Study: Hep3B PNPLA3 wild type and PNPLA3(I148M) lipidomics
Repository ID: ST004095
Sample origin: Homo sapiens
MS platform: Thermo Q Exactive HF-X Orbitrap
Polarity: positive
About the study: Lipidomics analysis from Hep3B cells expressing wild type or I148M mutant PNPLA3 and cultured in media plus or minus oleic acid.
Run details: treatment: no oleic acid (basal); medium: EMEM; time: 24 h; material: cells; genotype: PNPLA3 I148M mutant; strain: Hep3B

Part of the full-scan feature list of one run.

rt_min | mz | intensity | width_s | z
20.96 | 899.6555 | 1.7e6 | 7 | -
20.96 | 222.7063 | 1.4e6 | 5 | -
20.98 | 1742.5397 | 2.3e6 | 4 | 1
20.98 | 865.2597 | 1.3e6 | 4 | -
20.98 | 216.4527 | 1.0e6 | 5 | -
20.98 | 746.5629 | 9.8e5 | 10 | -
20.98 | 504.0404 | 8.3e5 | 8 | -
20.99 | 716.6327 | 3.9e6 | 5 | 1
20.99 | 1716.5187 | 2.7e6 | 5 | 1
20.99 | 858.4108 | 2.3e6 | 5 | -
20.99 | 873.2944 | 2.2e6 | 5 | -
20.99 | 1855.6557 | 1.9e6 | 11 | -
20.99 | 707.6021 | 1.4e6 | 7 | -
20.99 | 216.2022 | 1.1e6 | 8 | -
20.99 | 216.4472 | 1.0e6 | 5 | -
21.00 | 885.7308 | 6.7e6 | 6 | 1
21.00 | 563.5029 | 5.4e6 | 8 | 1
21.00 | 857.4188 | 4.2e6 | 5 | -
21.00 | 872.2776 | 3.5e6 | 5 | -
21.00 | 1853.6459 | 2.3e6 | 10 | -
21.00 | 216.1962 | 1.5e6 | 6 | -
21.00 | 864.3229 | 1.1e6 | 4 | -
21.00 | 246.1010 | 1.1e6 | 11 | -
21.00 | 732.5492 | 8.1e5 | 12 | -
21.02 | 1011.8326 | 2.0e6 | 8 | 1
21.02 | 759.6722 | 1.5e6 | 19 | -
21.02 | 384.3256 | 1.3e6 | 14 | -
21.02 | 1538.3901 | 1.2e6 | 5 | -
21.02 | 747.6639 | 6.5e5 | 5 | -
21.04 | 894.8107 | 5.9e6 | 4 | 1
21.04 | 1659.5386 | 5.0e6 | 4 | 1
21.04 | 859.7150 | 3.4e6 | 5 | 1
21.04 | 537.4875 | 2.9e6 | 5 | -
21.04 | 419.3153 | 1.7e6 | 16 | -
21.04 | 540.4468 | 1.0e6 | 13 | -
21.04 | 644.4939 | 8.9e5 | 6 | -
21.04 | 1880.6699 | 7.8e5 | 4 | -
21.05 | 723.6013 | 3.8e6 | 19 | 1
21.05 | 1036.8915 | 3.2e6 | 5 | 1
21.05 | 630.6182 | 1.3e6 | 5 | -
21.05 | 760.5827 | 1.2e6 | 15 | -
21.05 | 664.4569 | 1.2e6 | 8 | -
21.05 | 408.3683 | 6.4e5 | 5 | -
21.07 | 985.8193 | 7.0e6 | 5 | 1
21.07 | 1001.7935 | 2.6e6 | 5 | 1
21.07 | 1022.9055 | 1.1e6 | 4 | -
21.08 | 994.8778 | 5.3e6 | 4 | 1
21.08 | 959.8038 | 5.2e6 | 4 | 1
21.08 | 665.5980 | 4.0e6 | 29 | 1
21.08 | 1010.8824 | 2.6e6 | 7 | -
21.08 | 975.7778 | 2.2e6 | 4 | 1
21.08 | 1893.6756 | 2.0e6 | 4 | 1
21.08 | 683.6575 | 1.8e6 | 24 | -
21.08 | 729.6591 | 1.7e6 | 15 | -
21.08 | 1059.9111 | 1.6e6 | 4 | -
21.08 | 666.6580 | 1.5e6 | 19 | -
21.08 | 725.6872 | 1.3e6 | 10 | 1
21.08 | 1051.9136 | 1.3e6 | 6 | 1
21.08 | 658.5090 | 1.3e6 | 19 | -
21.08 | 394.3526 | 9.8e5 | 7 | -
21.08 | 234.0970 | 6.8e5 | 5 | -
21.08 | 204.0978 | 6.4e5 | 6 | -
21.09 | 939.2040 | 4.4e6 | 4 | -
21.09 | 884.7757 | 1.7e6 | 4 | -
21.09 | 1816.6366 | 1.2e6 | 4 | -
21.09 | 556.4414 | 1.1e6 | 13 | -
21.09 | 679.6346 | 8.4e5 | 4 | -
21.09 | 669.6251 | 7.0e5 | 7 | -
21.11 | 1867.6627 | 4.4e6 | 4 | 1
21.11 | 971.8761 | 4.2e6 | 4 | -
21.11 | 1849.6216 | 3.4e6 | 3 | -
21.11 | 972.8952 | 3.4e6 | 4 | -
21.11 | 967.8785 | 2.1e6 | 14 | -
21.11 | 232.9584 | 1.2e6 | 4 | -
21.12 | 1841.6452 | 3.3e6 | 3 | 1
21.12 | 313.3210 | 2.2e6 | 19 | -
21.12 | 232.7074 | 2.1e6 | 4 | -
21.12 | 232.7143 | 1.8e6 | 4 | -
21.12 | 659.5960 | 1.8e6 | 8 | -
21.12 | 232.9648 | 1.4e6 | 4 | -
21.14 | 1823.6042 | 4.7e6 | 4 | -
21.14 | 202.0683 | 2.6e6 | 4 | -
21.14 | 201.9569 | 2.5e6 | 4 | -
21.14 | 201.9622 | 1.4e6 | 4 | -
21.15 | 925.7639 | 5.9e6 | 4 | 1
21.15 | 946.8732 | 5.9e6 | 5 | 1
21.15 | 214.3940 | 3.9e6 | 5 | -
21.15 | 887.8063 | 2.9e6 | 5 | -
21.15 | 202.1801 | 1.9e6 | 4 | -
21.17 | 604.5379 | 7.2e6 | 8 | -
21.17 | 896.9221 | 5.7e6 | 5 | -
21.17 | 912.8462 | 5.6e6 | 5 | -
21.17 | 945.8619 | 5.4e6 | 7 | -
21.17 | 897.9141 | 3.7e6 | 5 | -
21.17 | 226.2036 | 3.7e6 | 5 | -
21.17 | 226.2104 | 3.1e6 | 7 | -
21.17 | 913.8637 | 3.0e6 | 4 | -
21.17 | 226.4610 | 2.2e6 | 5 | -
21.17 | 226.4545 | 2.2e6 | 6 | -
21.18 | 1771.5696 | 7.4e6 | 4 | 1
21.21 | 219.7065 | 3.8e6 | 5 | -
21.21 | 219.9567 | 2.2e6 | 6 | -
21.23 | 871.2462 | 7.4e6 | 6 | -
21.23 | 886.4870 | 7.3e6 | 6 | -
21.23 | 214.3911 | 5.4e6 | 12 | -
21.23 | 1744.5625 | 4.8e6 | 4 | 1
21.23 | 872.2369 | 4.8e6 | 5 | -
21.23 | 219.6998 | 4.4e6 | 5 | -
21.23 | 879.2916 | 4.1e6 | 5 | 1
21.23 | 219.9509 | 2.4e6 | 7 | -
21.24 | 640.6030 | 4.2e6 | 7 | 1
21.24 | 887.5026 | 4.2e6 | 4 | -
21.24 | 899.7453 | 4.1e6 | 7 | 1
21.24 | 302.7897 | 2.6e6 | 12 | -
21.26 | 1475.3681 | 6.1e6 | 5 | 1
21.26 | 1719.5421 | 4.6e6 | 5 | -
21.26 | 860.1260 | 4.3e6 | 5 | -
21.26 | 846.5573 | 2.3e6 | 5 | -
21.26 | 861.1437 | 2.1e6 | 5 | -
21.26 | 995.8822 | 2.0e6 | 8 | -
21.27 | 1694.5297 | 3.5e6 | 3 | -
21.27 | 921.8633 | 2.7e6 | 5 | -
21.27 | 213.1961 | 2.6e6 | 5 | -
21.27 | 213.2023 | 2.4e6 | 5 | -
21.27 | 1527.4022 | 1.8e6 | 7 | 1
21.29 | 1501.3849 | 7.9e6 | 7 | -
21.29 | 873.7304 | 7.1e6 | 5 | 1
21.29 | 1289.1880 | 6.5e6 | 7 | 1
21.29 | 1503.3922 | 4.1e6 | 6 | -
21.29 | 1728.6028 | 2.9e6 | 5 | 1
21.29 | 274.2738 | 2.3e6 | 31 | -
21.29 | 1754.6190 | 2.3e6 | 6 | 1
21.30 | 1315.2024 | 6.5e6 | 6 | 1
21.30 | 994.8812 | 2.5e6 | 9 | -
21.30 | 1450.3574 | 2.4e6 | 3 | -
21.30 | 910.7931 | 2.4e6 | 5 | -
21.30 | 981.8660 | 2.1e6 | 6 | -
21.30 | 876.8018 | 2.0e6 | 16 | -
21.30 | 1780.6347 | 1.3e6 | 9 | 1
21.30 | 930.7920 | 1.1e6 | 7 | -
21.30 | 1020.8980 | 1.1e6 | 10 | -
21.30 | 672.5762 | 1.0e6 | 4 | -
21.32 | 1237.1554 | 6.0e6 | 4 | 1
21.32 | 1833.7073 | 2.4e6 | 4 | 1
21.32 | 917.8352 | 1.6e6 | 6 | -
21.32 | 259.2418 | 1.6e6 | 6 | -
21.32 | 273.2573 | 1.1e6 | 4 | -
21.32 | 925.7624 | 1.0e6 | 4 | -
21.32 | 219.2106 | 8.7e5 | 4 | -
21.33 | 968.8651 | 3.9e6 | 8 | 1
21.33 | 614.5870 | 3.5e6 | 4 | -
21.33 | 1859.7245 | 2.9e6 | 4 | 1
21.33 | 243.2106 | 2.4e6 | 4 | -
21.33 | 1194.1152 | 2.3e6 | 4 | 1
21.33 | 257.2262 | 2.2e6 | 5 | -
21.33 | 935.8022 | 2.1e6 | 10 | 1
21.33 | 1341.2198 | 2.0e6 | 8 | 1
21.33 | 215.1794 | 1.7e6 | 5 | -
21.33 | 916.8314 | 1.7e6 | 6 | -
21.33 | 229.1950 | 1.6e6 | 4 | -
21.33 | 614.4838 | 1.6e6 | 224 | -
21.33 | 287.2731 | 1.6e6 | 4 | -
21.33 | 1269.1316 | 1.6e6 | 4 | -
21.33 | 1216.0961 | 1.3e6 | 4 | -
21.33 | 367.3357 | 1.3e6 | 4 | -
21.33 | 680.4803 | 1.3e6 | 18 | -
21.33 | 1292.1970 | 1.3e6 | 7 | -
21.33 | 247.2419 | 9.5e5 | 4 | -
21.35 | 949.8178 | 4.0e6 | 5 | 1
21.35 | 671.5737 | 2.6e6 | 4 | -
21.35 | 987.8327 | 2.2e6 | 6 | 1
21.35 | 1886.7391 | 1.9e6 | 4 | -
21.35 | 954.8480 | 1.8e6 | 4 | -
21.35 | 697.5903 | 1.5e6 | 5 | -
21.35 | 1000.8940 | 1.4e6 | 9 | -
21.35 | 702.5363 | 1.1e6 | 15 | -
21.35 | 649.5924 | 1.1e6 | 4 | -
21.35 | 201.1636 | 1.0e6 | 4 | -
21.35 | 565.5664 | 9.4e5 | 15 | -
21.35 | 1845.6797 | 8.6e5 | 8 | -
21.35 | 966.7967 | 8.2e5 | 4 | -
21.36 | 383.3670 | 4.3e6 | 4 | 1
21.36 | 724.6051 | 3.1e6 | 13 | 1
21.36 | 645.5813 | 3.0e6 | 5 | 1
21.36 | 961.8177 | 2.6e6 | 8 | 1
21.36 | 986.8875 | 1.8e6 | 10 | -
21.36 | 1251.1716 | 1.7e6 | 4 | -
21.36 | 1001.9000 | 1.6e6 | 7 | -
21.36 | 669.6262 | 1.4e6 | 11 | -
21.36 | 688.5214 | 9.4e5 | 6 | -
21.36 | 1806.6551 | 9.3e5 | 7 | -
21.36 | 246.1010 | 8.5e5 | 16 | -
21.36 | 229.7080 | 7.8e5 | 4 | -
21.36 | 408.3683 | 7.4e5 | 9 | -
21.36 | 672.5262 | 7.2e5 | 13 | -
21.36 | 1038.9094 | 6.4e5 | 12 | -
21.36 | 848.7702 | 6.0e5 | 11 | -
21.38 | 890.8176 | 5.8e6 | 5 | 1
21.38 | 383.3306 | 3.7e6 | 5 | -
21.38 | 902.8183 | 1.5e6 | 13 | 1
21.38 | 1304.2058 | 1.1e6 | 8 | -
21.38 | 663.6394 | 1.1e6 | 18 | -
21.38 | 628.4993 | 9.7e5 | 18 | -
21.38 | 217.1046 | 8.8e5 | 17 | -
21.38 | 504.0411 | 8.3e5 | 13 | -
21.38 | 739.7030 | 7.6e5 | 15 | -
21.38 | 226.9515 | 7.0e5 | 12 | -
21.39 | 974.8728 | 4.7e6 | 5 | 1
21.39 | 683.6078 | 4.3e6 | 30 | 1
21.39 | 939.7780 | 3.9e6 | 7 | 1
21.39 | 1819.6625 | 2.0e6 | 6 | 1
21.39 | 862.8204 | 1.5e6 | 5 | -
21.39 | 617.5504 | 1.3e6 | 7 | 1
21.39 | 961.9001 | 1.2e6 | 4 | -
21.39 | 1831.6632 | 1.0e6 | 4 | 1
21.39 | 1846.6795 | 8.8e5 | 4 | -
21.39 | 1620.4673 | 8.1e5 | 4 | -
21.39 | 1394.2543 | 7.6e5 | 4 | -
21.39 | 420.3325 | 6.7e5 | 9 | -
21.40 | 942.8485 | 2.2e6 | 5 | 1
21.40 | 1594.4529 | 1.7e6 | 4 | -
21.40 | 1367.2337 | 1.7e6 | 5 | 1
21.40 | 850.7846 | 1.4e6 | 25 | -
21.40 | 1567.4322 | 1.2e6 | 8 | 1
21.40 | 977.7950 | 9.5e5 | 4 | -
21.40 | 939.8354 | 7.6e5 | 6 | -
21.40 | 290.2687 | 7.1e5 | 18 | -
21.40 | 512.3005 | 7.0e5 | 17 | -
21.42 | 591.5345 | 6.1e6 | 7 | 1
21.42 | 746.6586 | 3.6e6 | 11 | -
21.42 | 864.8002 | 3.5e6 | 5 | 1
21.42 | 1793.6472 | 2.7e6 | 5 | 1
21.42 | 540.4473 | 1.2e6 | 224 | -
21.42 | 438.3786 | 1.1e6 | 25 | -
21.42 | 1541.4162 | 1.1e6 | 6 | 1
21.42 | 1051.9141 | 1.0e6 | 13 | 1
21.42 | 708.6084 | 9.9e5 | 12 | -
21.42 | 512.4155 | 9.5e5 | 13 | -
21.42 | 739.5754 | 9.1e5 | 6 | -
21.42 | 223.2041 | 8.5e5 | 5 | -
21.42 | 1080.9486 | 8.4e5 | 7 | -
21.42 | 424.3632 | 6.1e5 | 6 | -
21.42 | 223.4550 | 6.0e5 | 5 | -
21.43 | 913.7618 | 6.1e6 | 5 | 1
21.43 | 1767.6331 | 4.5e6 | 5 | 1
21.43 | 1060.9265 | 3.7e6 | 7 | 1
21.43 | 967.8794 | 1.8e6 | 36 | -
21.43 | 214.3899 | 1.1e6 | 6 | -
21.43 | 760.5827 | 1.1e6 | 25 | -
21.43 | 234.0971 | 9.0e5 | 11 | -
21.43 | 563.5391 | 7.6e5 | 6 | -
21.43 | 1910.7149 | 7.2e5 | 4 | -
21.43 | 564.5422 | 6.9e5 | 4 | -
21.45 | 836.8058 | 2.2e6 | 5 | 1
21.45 | 900.6830 | 1.5e6 | 5 | -
21.45 | 885.0855 | 1.4e6 | 5 | -
21.45 | 271.1514 | 1.1e6 | 8 | -
21.45 | 1027.9125 | 1.0e6 | 12 | 1
21.45 | 1303.2009 | 9.0e5 | 9 | -
21.45 | 901.6978 | 8.9e5 | 5 | -
21.45 | 886.0754 | 8.8e5 | 5 | -
21.45 | 546.2851 | 6.4e5 | 11 | -
21.47 | 593.5500 | 5.6e6 | 5 | 1
21.47 | 1013.8497 | 1.7e6 | 7 | 1
21.47 | 1741.6166 | 1.5e6 | 5 | 1
21.47 | 1039.8650 | 1.0e6 | 6 | -
21.47 | 1065.9264 | 8.3e5 | 6 | -
21.47 | 1079.9463 | 8.0e5 | 12 | -
21.47 | 1305.2129 | 6.5e5 | 4 | -
21.48 | 922.8425 | 4.6e6 | 4 | 1
21.48 | 887.7467 | 3.3e6 | 4 | 1
21.48 | 565.5186 | 3.3e6 | 10 | 1
21.48 | 1265.1878 | 2.3e6 | 4 | 1
21.48 | 732.5500 | 1.0e6 | 12 | -
21.48 | 756.6643 | 8.6e5 | 4 | -
21.48 | 680.6362 | 7.9e5 | 8 | -
21.48 | 381.3513 | 7.9e5 | 4 | -
21.48 | 1023.9123 | 7.6e5 | 5 | -
21.48 | 1064.9197 | 6.7e5 | 6 | -
21.48 | 1279.2004 | 6.6e5 | 4 | -
21.50 | 654.6185 | 4.7e6 | 4 | 1
21.50 | 980.8641 | 4.3e6 | 5 | 1
21.50 | 996.8944 | 3.4e6 | 10 | 1
21.50 | 1356.2366 | 1.2e6 | 8 | -
21.50 | 313.1430 | 1.2e6 | 14 | -
21.50 | 1503.4024 | 9.5e5 | 4 | 1
21.50 | 743.6785 | 6.2e5 | 12 | -
21.51 | 287.2732 | 1.6e6 | 5 | -
21.51 | 257.2262 | 1.6e6 | 5 | -
21.51 | 1593.4456 | 1.5e6 | 5 | 1
21.51 | 556.4419 | 1.2e6 | 61 | -
21.51 | 989.8469 | 1.2e6 | 4 | -
21.51 | 1355.2335 | 8.2e5 | 7 | -
21.53 | 749.6206 | 6.6e6 | 5 | 1
21.53 | 1014.9059 | 4.8e6 | 6 | 1
21.53 | 727.6383 | 2.0e6 | 5 | -
21.53 | 526.4314 | 1.9e6 | 227 | -
21.53 | 1000.9209 | 1.9e6 | 8 | 1
21.53 | 243.2108 | 1.5e6 | 4 | -
21.53 | 1408.2676 | 1.5e6 | 4 | -
21.53 | 800.6904 | 1.4e6 | 5 | -
21.53 | 584.4728 | 1.3e6 | 30 | -
21.53 | 215.1793 | 1.3e6 | 5 | -
21.53 | 247.2418 | 1.1e6 | 4 | -
21.53 | 394.3525 | 8.0e5 | 13 | -
21.53 | 229.1950 | 7.4e5 | 4 | -
21.53 | 217.1949 | 7.1e5 | 4 | -
21.54 | 1685.5115 | 6.3e6 | 5 | 1
21.54 | 979.8093 | 3.4e6 | 5 | 1
21.54 | 959.7682 | 2.1e6 | 5 | -
21.54 | 658.5954 | 1.6e6 | 27 | -
21.54 | 604.5383 | 1.5e6 | 9 | -
21.54 | 999.9074 | 1.4e6 | 5 | -
21.54 | 968.6348 | 1.4e6 | 5 | -
21.54 | 1477.2544 | 1.3e6 | 5 | -
21.54 | 239.7153 | 8.8e5 | 7 | -
21.56 | 1899.7276 | 3.2e6 | 5 | 1
21.56 | 666.6005 | 2.3e6 | 18 | -
21.56 | 967.6155 | 2.1e6 | 5 | -
21.56 | 950.2607 | 2.1e6 | 5 | -
21.56 | 951.2486 | 1.3e6 | 5 | -
21.56 | 211.1328 | 1.0e6 | 14 | -
21.56 | 679.6342 | 9.0e5 | 24 | -
21.56 | 239.7218 | 8.7e5 | 4 | -
21.57 | 941.2416 | 4.2e6 | 4 | -
21.57 | 924.5972 | 4.1e6 | 4 | -
21.57 | 925.5870 | 2.8e6 | 4 | -
21.57 | 942.2592 | 2.7e6 | 4 | -
21.57 | 233.2114 | 1.4e6 | 6 | -
21.57 | 233.4624 | 1.4e6 | 5 | -
21.57 | 575.5026 | 9.5e5 | 4 | -
21.59 | 953.7923 | 7.9e6 | 5 | 1
21.59 | 631.5651 | 3.8e6 | 11 | 1
21.59 | 975.9120 | 2.8e6 | 7 | -
21.59 | 1852.6482 | 2.4e6 | 4 | 1
21.59 | 549.4872 | 2.1e6 | 5 | -
21.59 | 700.6066 | 1.8e6 | 30 | -
21.59 | 933.3778 | 1.7e6 | 4 | 1
21.59 | 233.2183 | 1.2e6 | 5 | -
21.59 | 496.4205 | 1.1e6 | 29 | -
21.59 | 915.8401 | 1.1e6 | 4 | -
21.59 | 932.3258 | 1.1e6 | 4 | -
21.60 | 1634.4835 | 3.1e6 | 4 | 1
21.60 | 233.4687 | 9.6e5 | 5 | -
21.61 | 1827.6336 | 3.2e6 | 4 | 1
21.61 | 661.6108 | 2.9e6 | 7 | -
21.61 | 906.6811 | 1.8e6 | 3 | -
21.61 | 703.6544 | 8.9e5 | 22 | -
21.63 | 956.8634 | 6.5e6 | 5 | 1
21.63 | 603.5344 | 2.4e6 | 11 | -
21.63 | 907.3342 | 2.3e6 | 3 | -
21.63 | 701.5825 | 1.1e6 | 12 | -
21.63 | 226.9586 | 1.1e6 | 5 | -
21.63 | 226.9648 | 9.6e5 | 6 | -
21.63 | 688.5205 | 9.2e5 | 7 | -
21.63 | 468.3891 | 8.4e5 | 27 | -
21.63 | 686.6568 | 7.6e5 | 13 | -
21.63 | 637.6235 | 7.6e5 | 25 | -
21.64 | 927.7766 | 6.5e6 | 7 | 1
21.64 | 914.8814 | 5.6e6 | 5 | 1
21.64 | 898.9270 | 5.1e6 | 4 | -
21.64 | 1801.6243 | 5.1e6 | 5 | 1
21.64 | 899.9136 | 3.3e6 | 4 | -
21.64 | 949.8979 | 3.1e6 | 6 | -
21.64 | 1800.6145 | 2.8e6 | 5 | -
21.64 | 214.3901 | 2.5e6 | 3 | -
21.64 | 226.7075 | 1.9e6 | 5 | -
21.64 | 226.7143 | 1.6e6 | 6 | -
21.64 | 906.3318 | 1.4e6 | 3 | -
21.64 | 900.8991 | 1.4e6 | 4 | -
21.66 | 1022.9130 | 1.4e6 | 12 | 1
21.66 | 537.5351 | 9.4e5 | 9 | -
21.67 | 644.4947 | 1.1e6 | 5 | -
21.67 | 746.5634 | 7.7e5 | 23 | -
21.69 | 936.8583 | 8.1e6 | 4 | 1
21.69 | 384.3256 | 1.1e6 | 21 | -
21.69 | 713.6548 | 9.4e5 | 6 | -
21.69 | 204.0977 | 6.9e5 | 5 | -
21.70 | 551.5029 | 7.1e6 | 5 | 1
21.70 | 901.7620 | 5.4e6 | 5 | 1
21.70 | 922.8727 | 5.2e6 | 5 | -
21.70 | 873.2385 | 4.0e6 | 5 | -
21.70 | 888.5258 | 3.8e6 | 5 | -
21.70 | 220.2039 | 1.3e6 | 4 | -
21.70 | 1038.9312 | 1.3e6 | 5 | -
21.72 | 1339.2798 | 4.0e6 | 4 | -
21.72 | 758.6807 | 3.2e6 | 4 | -
21.72 | 383.3670 | 3.0e6 | 4 | -
21.72 | 759.6727 | 2.6e6 | 223 | -
21.72 | 1531.4323 | 2.2e6 | 4 | 1
21.72 | 217.1044 | 9.1e5 | 5 | -
21.73 | 1990.9682 | 7.0e6 | 4 | 1
21.73 | 1300.2624 | 3.7e6 | 4 | 1
21.73 | 1316.2963 | 3.6e6 | 4 | 1
21.73 | 746.6571 | 3.3e6 | 13 | -
21.73 | 1993.9724 | 2.8e6 | 4 | -
21.73 | 1352.2939 | 2.5e6 | 6 | 1
21.73 | 680.6344 | 2.1e6 | 5 | -
21.75 | 369.3728 | 5.9e6 | 7 | -
21.75 | 674.6712 | 5.3e6 | 4 | -
